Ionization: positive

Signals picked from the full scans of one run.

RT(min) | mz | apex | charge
13.28 | 243.883 | 6.8e1 | -
13.31 | 112.016 | 1.1e2 | -
13.54 | 133.975 | 4.7e1 | -
13.62 | 141.960 | 4.6e1 | -
13.72 | 140.994 | 6.1e1 | -
13.76 | 243.881 | 6.2e1 | -
13.89 | 112.016 | 9.9e1 | -
13.93 | 658.501 | 9.7e1 | -
13.93 | 702.535 | 7.9e1 | 1
14.05 | 570.448 | 8.5e1 | 1
14.06 | 570.455 | 9.0e1 | -
14.10 | 494.169 | 9.8e1 | -
14.10 | 297.081 | 5.6e1 | -
14.10 | 746.566 | 5.5e1 | -
14.11 | 445.116 | 2.2e2 | 1
14.11 | 371.097 | 6.7e1 | -
14.11 | 464.134 | 4.7e1 | -
14.18 | 111.017 | 2.4e2 | -
14.27 | 614.477 | 8.6e1 | 1
14.32 | 112.014 | 9.8e1 | -
14.32 | 140.989 | 4.7e1 | -
14.33 | 526.426 | 8.4e1 | -
14.37 | 482.401 | 5.7e1 | -
14.59 | 112.015 | 7.1e1 | -
14.61 | 427.372 | 6.2e1 | -
14.64 | 256.262 | 1.5e2 | -
14.69 | 427.377 | 5.7e1 | -
14.86 | 270.278 | 1.4e2 | -
14.91 | 282.276 | 5.1e2 | 1
15.03 | 138.978 | 9.2e1 | -
15.07 | 337.268 | 5.2e1 | -
15.10 | 113.964 | 5.6e1 | -
15.12 | 243.883 | 1.0e2 | -
15.13 | 100.507 | 3.8e2 | -
15.13 | 111.017 | 2.2e2 | -
15.13 | 101.008 | 6.4e1 | -
15.13 | 101.507 | 6.2e1 | -
15.15 | 182.961 | 8.6e1 | -
15.15 | 184.985 | 6.0e1 | -
15.22 | 141.959 | 4.7e1 | -
